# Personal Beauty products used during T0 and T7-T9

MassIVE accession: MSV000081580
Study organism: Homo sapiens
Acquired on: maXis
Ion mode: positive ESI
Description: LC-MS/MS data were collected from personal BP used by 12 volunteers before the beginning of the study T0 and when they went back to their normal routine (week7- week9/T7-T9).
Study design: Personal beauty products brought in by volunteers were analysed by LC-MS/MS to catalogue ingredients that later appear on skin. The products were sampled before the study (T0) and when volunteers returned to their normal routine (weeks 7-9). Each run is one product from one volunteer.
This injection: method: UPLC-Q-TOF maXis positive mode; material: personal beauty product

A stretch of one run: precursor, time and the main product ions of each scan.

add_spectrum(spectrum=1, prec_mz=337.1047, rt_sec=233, mz_array=np.array([337.1028, 335.1321, 273.1005, 280.9156, 208.0382, 295.1766, 157.0419, 256.1058, 217.0837, 290.1128, 160.9700, 320.2837, 308.9864, 250.9368, 314.1376, 315.1461, 326.1169, 219.0506, 319.2888, 319.3172, 302.2234, 321.2028]), intensity_array=np.array([999, 230, 162, 162, 159, 138, 130, 120, 115, 115, 104, 104, 102, 94, 91, 91, 86, 81, 73, 70, 68, 63]))

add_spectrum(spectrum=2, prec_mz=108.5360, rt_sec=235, mz_array=np.array([98.5099, 87.0070, 97.5065]), intensity_array=np.array([999, 216, 79]))

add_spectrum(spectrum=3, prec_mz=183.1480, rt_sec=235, mz_array=np.array([159.9667, 156.1356, 183.1468, 82.0303, 97.0712, 149.0689, 137.0562, 97.9690, 142.0632, 141.9589, 85.1033, 99.1209, 107.9528, 130.9650, 113.9603, 137.0935, 106.0424, 167.1138, 89.9366, 151.0634, 125.0297]), intensity_array=np.array([999, 932, 655, 579, 579, 554, 546, 537, 537, 504, 462, 462, 453, 445, 428, 411, 395, 344, 302, 277, 260]))

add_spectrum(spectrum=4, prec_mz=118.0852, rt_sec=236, mz_array=np.array([118.0855, 87.9978]), intensity_array=np.array([999, 113]))

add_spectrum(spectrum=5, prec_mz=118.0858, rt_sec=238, mz_array=np.array([118.0844, 92.2458]), intensity_array=np.array([999, 155]))

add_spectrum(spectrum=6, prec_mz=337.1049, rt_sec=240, mz_array=np.array([337.1047, 331.1224, 202.1336, 97.9920, 224.1584, 151.0951, 295.1672, 125.0297, 319.2851, 145.1027, 297.1436, 175.0914, 203.9892, 261.0478]), intensity_array=np.array([999, 329, 299, 278, 239, 218, 209, 171, 171, 166, 85, 60, 51, 47]))

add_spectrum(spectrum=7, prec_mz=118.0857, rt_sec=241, mz_array=np.array([118.0840, 113.9624]), intensity_array=np.array([999, 138]))

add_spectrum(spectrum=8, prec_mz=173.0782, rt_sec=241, mz_array=np.array([173.0773, 138.1289, 148.9790, 91.0524, 126.0989, 153.9776, 133.9253, 150.0145, 97.0633, 113.9645, 142.0489]), intensity_array=np.array([999, 307, 307, 296, 284, 278, 272, 260, 254, 230, 77]))

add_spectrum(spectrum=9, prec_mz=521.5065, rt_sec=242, mz_array=np.array([507.4942, 395.4798, 163.0778, 389.7444, 297.9597, 235.9350, 498.4904, 89.0602, 146.1006, 418.9133, 418.0714, 440.9272, 508.0233, 489.9851, 275.1641, 451.4928, 503.3114, 351.0606, 106.0342, 368.9078, 453.9631, 261.8964]), intensity_array=np.array([999, 645, 583, 575, 513, 504, 504, 495, 495, 486, 469, 469, 469, 460, 451, 451, 442, 416, 407, 389, 380, 371]))

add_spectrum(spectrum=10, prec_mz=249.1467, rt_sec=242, mz_array=np.array([232.9277, 97.0966, 190.1269, 209.1032, 233.0703, 229.0031]), intensity_array=np.array([999, 965, 965, 863, 677, 609]))

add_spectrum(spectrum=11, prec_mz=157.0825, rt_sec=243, mz_array=np.array([157.0820, 95.0506, 153.9530, 97.0673, 147.0562, 121.0998, 116.9981, 115.9982, 152.9949, 97.1084, 151.0047]), intensity_array=np.array([999, 265, 261, 223, 216, 198, 188, 160, 143, 63, 52]))

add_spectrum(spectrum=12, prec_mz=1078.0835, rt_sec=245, mz_array=np.array([157.0834, 950.4260, 159.0863, 534.1749, 980.9560, 973.0023, 921.6938, 967.4972, 732.7446, 767.0835, 913.0773, 970.8826, 618.0285, 964.8771, 532.7927, 773.0305, 943.9588, 782.8115, 956.7860, 680.8002, 893.3136, 1034.2178]), intensity_array=np.array([999, 307, 301, 295, 295, 267, 261, 261, 250, 238, 227, 221, 204, 204, 193, 176, 176, 170, 159, 148, 136, 114]))

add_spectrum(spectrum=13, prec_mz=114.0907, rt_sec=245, mz_array=np.array([114.0893, 102.5122]), intensity_array=np.array([999, 239]))

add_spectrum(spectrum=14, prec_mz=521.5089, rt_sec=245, mz_array=np.array([498.4881, 516.5051, 507.4892, 174.0722, 250.9115, 281.0422, 395.9467, 436.1981, 411.1175, 408.8633, 503.2984, 486.3573, 457.2307, 417.0804, 451.9579, 331.2419, 339.2315, 413.9399, 417.1089, 311.1988, 314.9732, 302.0091]), intensity_array=np.array([999, 602, 444, 420, 412, 412, 412, 373, 357, 349, 341, 301, 293, 285, 278, 270, 270, 262, 262, 246, 230, 174]))

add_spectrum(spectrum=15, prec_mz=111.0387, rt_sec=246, mz_array=np.array([87.0029, 97.0270, 99.0105, 88.0247, 90.0064, 109.0255, 91.0240, 96.0106, 78.9679, 78.9997, 89.8632]), intensity_array=np.array([999, 771, 685, 457, 421, 421, 350, 328, 264, 257, 121]))

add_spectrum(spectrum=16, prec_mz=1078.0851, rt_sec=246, mz_array=np.array([157.0835, 303.1227, 158.0500, 689.5270, 958.0597, 157.1191, 978.3989, 1031.0176, 626.9219, 622.6484, 818.5188, 840.2169, 155.0973, 630.8354, 849.6188, 775.3042, 534.8277, 753.2385, 158.0849, 159.0889, 195.1350, 595.2173]), intensity_array=np.array([999, 184, 168, 166, 163, 160, 158, 150, 140, 127, 127, 127, 122, 119, 116, 114, 111, 111, 106, 106, 104, 104]))

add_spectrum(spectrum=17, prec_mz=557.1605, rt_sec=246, mz_array=np.array([557.1676, 540.5068, 105.0295, 317.1823, 519.0071, 378.9956, 321.1316, 200.8667, 294.8351, 498.1605, 275.1479, 511.2146, 410.1588, 282.1398, 349.1118, 423.1683, 342.9141, 331.2059, 519.1064, 455.0315, 477.1723]), intensity_array=np.array([999, 530, 504, 478, 478, 460, 426, 374, 365, 365, 348, 339, 321, 313, 313, 295, 278, 235, 235, 122, 122]))

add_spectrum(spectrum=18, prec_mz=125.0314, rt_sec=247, mz_array=np.array([106.0220, 90.9462, 92.9958, 92.0206]), intensity_array=np.array([999, 561, 452, 356]))

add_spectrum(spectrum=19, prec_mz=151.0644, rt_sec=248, mz_array=np.array([133.9277, 123.0525, 113.1172, 108.0210, 120.0452, 135.0320, 135.1013]), intensity_array=np.array([999, 983, 884, 868, 852, 819, 688]))

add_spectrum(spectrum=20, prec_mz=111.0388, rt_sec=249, mz_array=np.array([97.0277, 79.0226, 99.0135, 88.0258, 87.0073, 100.0324, 108.9569, 98.8756]), intensity_array=np.array([999, 611, 476, 470, 435, 405, 405, 123]))

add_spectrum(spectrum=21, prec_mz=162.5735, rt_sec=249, mz_array=np.array([127.0939, 139.9856, 143.9913, 125.9806, 122.0247, 128.0554, 145.1195, 84.9566, 135.9598, 97.9900, 104.0517, 121.9720]), intensity_array=np.array([999, 543, 464, 448, 433, 433, 409, 393, 362, 346, 299, 252]))

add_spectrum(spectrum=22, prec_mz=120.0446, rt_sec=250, mz_array=np.array([120.0466, 84.9585, 97.0242]), intensity_array=np.array([999, 582, 539]))

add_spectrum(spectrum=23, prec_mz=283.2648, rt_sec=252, mz_array=np.array([85.1003, 243.0698, 240.9020, 265.1821, 192.9556, 140.0657, 232.9432, 264.2506, 210.0677, 129.0880, 160.9878, 217.1981, 247.0627, 247.0908, 222.0592, 241.8811, 242.8034]), intensity_array=np.array([999, 683, 543, 543, 500, 473, 464, 464, 447, 412, 412, 377, 359, 298, 280, 219, 123]))

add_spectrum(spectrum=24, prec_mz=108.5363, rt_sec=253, mz_array=np.array([96.0145, 87.0029, 95.0081, 97.1124]), intensity_array=np.array([999, 698, 638, 337]))

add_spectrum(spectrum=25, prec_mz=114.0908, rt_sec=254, mz_array=np.array([114.0928, 108.0314, 102.5093]), intensity_array=np.array([999, 706, 646]))

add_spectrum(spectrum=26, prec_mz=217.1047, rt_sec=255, mz_array=np.array([217.1039, 194.9683, 104.0781, 174.9993, 157.0867, 212.9617, 115.0004, 141.0012, 174.9467, 167.0033, 162.0058, 208.8074, 201.1766]), intensity_array=np.array([999, 493, 431, 383, 363, 349, 342, 315, 315, 233, 219, 198, 130]))

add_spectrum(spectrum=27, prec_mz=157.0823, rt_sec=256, mz_array=np.array([157.0833, 116.9745, 140.1151, 147.0539, 149.0083]), intensity_array=np.array([999, 285, 275, 270, 259]))

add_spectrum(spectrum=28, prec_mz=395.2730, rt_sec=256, mz_array=np.array([118.0862, 337.1013, 159.0313, 118.1083, 239.1464, 275.1578, 184.0661, 327.1626, 278.1935, 239.1218, 159.0062, 304.9843, 330.8624, 275.8607, 358.9871, 338.2218, 293.1582, 331.2241, 368.0992, 372.8210, 375.2471, 365.2062]), intensity_array=np.array([999, 490, 484, 341, 335, 304, 292, 285, 279, 273, 267, 267, 267, 254, 254, 248, 242, 230, 230, 205, 205, 199]))

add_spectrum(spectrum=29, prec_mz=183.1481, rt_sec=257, mz_array=np.array([159.9671, 141.9600, 183.1461, 160.0665, 156.1398, 157.1441, 151.1050, 117.9506, 167.1447, 145.1795, 97.9694, 112.8996, 143.9962, 125.0401, 165.1613, 179.9759, 95.0837, 161.9730, 142.9604, 108.0025, 112.9503, 113.9604]), intensity_array=np.array([999, 828, 699, 585, 536, 495, 487, 479, 479, 422, 414, 398, 390, 382, 374, 374, 366, 357, 349, 341, 325, 260]))

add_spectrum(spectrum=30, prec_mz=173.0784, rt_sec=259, mz_array=np.array([173.0778, 132.0021, 155.0750, 148.9694, 155.1121, 123.0393]), intensity_array=np.array([999, 565, 387, 318, 302, 294]))

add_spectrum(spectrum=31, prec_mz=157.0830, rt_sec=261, mz_array=np.array([157.0826, 157.1142]), intensity_array=np.array([999, 247]))

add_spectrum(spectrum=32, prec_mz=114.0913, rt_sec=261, mz_array=np.array([114.0894, 112.5303]), intensity_array=np.array([999, 223]))

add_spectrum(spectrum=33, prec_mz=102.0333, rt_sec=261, mz_array=np.array([97.0289, 88.0237, 79.0171, 102.0358, 88.9627, 84.9549, 88.9309]), intensity_array=np.array([999, 807, 766, 624, 425, 316, 175]))

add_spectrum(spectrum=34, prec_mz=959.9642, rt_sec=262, mz_array=np.array([959.9558, 560.9546, 566.0513, 706.7191, 479.7730, 711.2503, 430.2729, 281.1757, 726.9875, 450.8431, 617.6583, 466.9273, 416.0745, 739.8603, 780.7054, 720.1907, 449.0888, 717.1795, 585.9176, 646.8746, 823.3380, 845.8798]), intensity_array=np.array([999, 512, 471, 464, 448, 448, 416, 392, 392, 376, 360, 352, 344, 336, 328, 320, 304, 304, 296, 296, 296, 296]))

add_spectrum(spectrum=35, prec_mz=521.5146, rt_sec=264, mz_array=np.array([507.4893, 220.0993, 304.0544, 434.8580, 291.1159, 303.1018, 507.9788, 451.4846, 164.9850, 227.0819, 80.0154, 285.1732, 444.2986, 275.0489, 245.1476, 293.1376, 321.1137, 185.9480, 219.0947, 512.5009, 498.4843, 311.0866]), intensity_array=np.array([999, 657, 611, 611, 564, 564, 537, 518, 509, 509, 490, 490, 472, 453, 444, 416, 416, 389, 389, 389, 370, 361]))

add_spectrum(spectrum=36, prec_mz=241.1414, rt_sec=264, mz_array=np.array([241.1397, 183.1689, 125.0296, 180.1785, 84.9585, 187.0230, 181.0361]), intensity_array=np.array([999, 420, 338, 280, 241, 236, 222]))

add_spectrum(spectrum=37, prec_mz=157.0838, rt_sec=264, mz_array=np.array([157.0844, 133.5621]), intensity_array=np.array([999, 224]))

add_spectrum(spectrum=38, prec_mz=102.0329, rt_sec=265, mz_array=np.array([79.0151, 88.0235, 97.0292, 90.5258, 90.7719]), intensity_array=np.array([999, 504, 372, 285, 133]))

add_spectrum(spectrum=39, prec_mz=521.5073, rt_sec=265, mz_array=np.array([507.4979, 498.4874, 251.0657, 80.9445, 438.0808, 199.8844, 335.1864, 254.0386, 191.0656, 421.1542, 172.0375, 460.3347, 483.2361, 443.4942, 399.7691, 452.7906, 519.1015, 510.5088, 518.9973, 377.2055, 355.0988, 398.9308]), intensity_array=np.array([999, 913, 598, 551, 496, 488, 440, 433, 425, 370, 346, 338, 338, 315, 291, 291, 275, 260, 260, 228, 205, 205]))

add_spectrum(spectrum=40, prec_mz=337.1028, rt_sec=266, mz_array=np.array([337.1039, 291.1227, 94.9983, 261.0575, 331.9660, 289.1011, 254.9617, 175.0073, 260.1397, 303.1572, 237.0511, 313.2080, 296.1302, 318.2346, 303.1226, 239.0847]), intensity_array=np.array([999, 749, 566, 516, 508, 475, 450, 425, 408, 375, 350, 308, 191, 191, 133, 75]))

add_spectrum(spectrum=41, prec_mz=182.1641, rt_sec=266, mz_array=np.array([159.9669, 138.1264, 161.0936, 96.0787, 99.0774, 182.1658, 165.1408, 111.1195, 171.0794, 148.9694, 141.9600, 156.1314, 166.1463, 177.9785, 85.0978, 112.9608, 166.1643]), intensity_array=np.array([999, 854, 478, 470, 442, 413, 405, 398, 398, 391, 376, 376, 376, 333, 253, 224, 159]))

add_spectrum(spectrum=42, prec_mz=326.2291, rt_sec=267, mz_array=np.array([326.2314, 132.1019, 121.0277, 309.2487, 213.1127, 288.8918, 179.1821, 241.2570, 191.1813, 257.1569, 285.2809, 298.1009, 268.0647, 133.1031, 284.0600, 283.9126, 304.1864, 303.2925, 298.1764, 300.8152, 305.0469]), intensity_array=np.array([999, 220, 139, 136, 124, 122, 109, 109, 107, 107, 99, 90, 88, 86, 86, 82, 73, 67, 40, 36, 29]))

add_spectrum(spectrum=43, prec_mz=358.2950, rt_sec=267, mz_array=np.array([358.2941, 98.9232, 273.0745, 227.1270, 324.2279, 215.0354, 335.2233, 203.1753, 313.2048, 214.1821, 341.1752, 171.1419, 335.0450, 232.1931, 314.2259, 295.1802, 180.0987, 213.1679, 323.2800, 111.1133, 318.9730, 316.1848]), intensity_array=np.array([999, 179, 169, 143, 143, 139, 130, 120, 120, 111, 107, 105, 105, 102, 100, 94, 90, 90, 87, 85, 81, 75]))

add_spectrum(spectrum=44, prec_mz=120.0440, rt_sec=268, mz_array=np.array([97.0262, 116.9767, 112.9799, 84.9604]), intensity_array=np.array([999, 887, 799, 762]))

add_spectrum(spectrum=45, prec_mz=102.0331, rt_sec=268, mz_array=np.array([88.0215, 79.0176, 97.0255, 84.9623, 100.0296, 88.0687, 83.0056]), intensity_array=np.array([999, 498, 267, 239, 198, 121, 53]))

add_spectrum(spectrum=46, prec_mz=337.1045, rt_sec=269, mz_array=np.array([286.1178, 295.1645, 301.1741, 314.1451, 125.0299, 215.0560, 315.2031, 337.1078, 313.2155, 235.0356, 295.8776, 151.1028, 259.8772, 151.0099, 220.8997, 291.1265, 269.0521, 233.0799, 278.1573]), intensity_array=np.array([999, 968, 953, 815, 768, 768, 753, 707, 569, 538, 538, 507, 492, 476, 476, 476, 400, 384, 92]))

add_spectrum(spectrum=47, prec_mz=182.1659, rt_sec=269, mz_array=np.array([159.9675, 138.1292, 105.0317, 163.0807, 105.0521, 123.0430, 123.9630, 179.1024, 95.9717, 121.9328, 141.9686, 119.9607, 139.9576, 157.1418, 139.0443, 109.1004]), intensity_array=np.array([999, 443, 408, 408, 331, 319, 307, 307, 290, 272, 242, 225, 207, 207, 165, 124]))

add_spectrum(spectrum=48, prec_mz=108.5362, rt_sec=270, mz_array=np.array([98.5118, 87.0011, 89.0734, 98.9667]), intensity_array=np.array([999, 398, 376, 107]))

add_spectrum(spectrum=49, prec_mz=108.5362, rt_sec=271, mz_array=np.array([98.5119, 87.0011, 96.0087, 90.5259, 96.5842]), intensity_array=np.array([999, 223, 190, 185, 38]))

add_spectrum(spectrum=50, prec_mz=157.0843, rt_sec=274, mz_array=np.array([157.0821, 102.0896, 96.9948, 139.0112]), intensity_array=np.array([999, 648, 457, 457]))

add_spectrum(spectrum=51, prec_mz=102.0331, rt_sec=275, mz_array=np.array([88.0227, 79.0175, 97.0304]), intensity_array=np.array([999, 441, 307]))

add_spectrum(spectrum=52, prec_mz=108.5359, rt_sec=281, mz_array=np.array([99.0162, 87.0038, 86.0082, 98.8580]), intensity_array=np.array([999, 939, 701, 224]))

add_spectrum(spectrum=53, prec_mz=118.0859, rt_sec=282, mz_array=np.array([118.0856, 105.5232, 116.5192, 107.0790]), intensity_array=np.array([999, 321, 227, 125]))

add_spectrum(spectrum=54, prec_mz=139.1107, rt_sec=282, mz_array=np.array([139.1090, 98.9588, 79.0174, 121.0321, 93.0687, 122.0161, 122.9512, 122.1040, 82.9440]), intensity_array=np.array([999, 475, 368, 356, 350, 325, 275, 269, 169]))

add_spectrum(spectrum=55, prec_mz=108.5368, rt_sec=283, mz_array=np.array([98.5130, 97.5125, 78.0010, 98.0098]), intensity_array=np.array([999, 403, 337, 148]))

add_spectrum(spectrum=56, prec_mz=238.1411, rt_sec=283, mz_array=np.array([179.1057, 82.0232, 219.0891, 97.0987, 195.1212, 196.9723, 163.0730, 197.1146]), intensity_array=np.array([999, 837, 486, 396, 396, 342, 333, 198]))

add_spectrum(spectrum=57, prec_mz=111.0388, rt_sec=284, mz_array=np.array([105.0152, 87.0026, 97.0281, 99.0141, 95.8879, 96.0086, 88.0241, 99.9520]), intensity_array=np.array([999, 958, 848, 848, 821, 739, 725, 684]))

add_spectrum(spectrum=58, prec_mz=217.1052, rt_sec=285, mz_array=np.array([217.1050, 154.0073, 194.1032]), intensity_array=np.array([999, 270, 214]))

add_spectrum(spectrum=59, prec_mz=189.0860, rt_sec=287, mz_array=np.array([189.0876, 104.0781, 129.1150, 147.1210, 146.1223, 170.9572, 90.9026, 107.0871, 107.0644]), intensity_array=np.array([999, 185, 132, 124, 107, 107, 99, 89, 76]))

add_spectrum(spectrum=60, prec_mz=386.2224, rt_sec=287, mz_array=np.array([363.2037, 237.1016, 219.0879, 258.0764, 260.1151, 201.0832, 183.0690, 379.1734, 361.1698, 220.0924, 127.1146, 273.1169, 236.0757, 381.2125, 319.0437, 219.1153, 329.9732, 189.0878, 241.1024, 259.0898, 277.1564, 90.9766]), intensity_array=np.array([999, 939, 809, 704, 395, 380, 360, 335, 307, 217, 162, 162, 160, 157, 152, 150, 150, 147, 145, 145, 142, 137]))

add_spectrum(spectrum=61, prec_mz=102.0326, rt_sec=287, mz_array=np.array([79.0207, 97.0281, 84.9604, 75.0429, 88.0229]), intensity_array=np.array([999, 844, 773, 749, 690]))

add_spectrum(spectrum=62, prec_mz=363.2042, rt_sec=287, mz_array=np.array([363.2046, 237.0999, 219.0887, 183.0681, 327.1929, 345.1902, 201.0817, 344.1705, 351.7838, 202.0786, 220.0964, 255.1172, 298.0697, 250.0840, 195.9383, 201.1146, 191.0636, 318.1247, 85.0667, 172.0480, 293.1104, 345.2150]), intensity_array=np.array([999, 507, 352, 187, 167, 141, 139, 120, 111, 107, 106, 106, 100, 99, 95, 95, 93, 93, 92, 90, 90, 90]))

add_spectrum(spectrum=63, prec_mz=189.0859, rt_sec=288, mz_array=np.array([189.0862, 95.0817, 102.9677, 103.0665]), intensity_array=np.array([999, 282, 282, 146]))
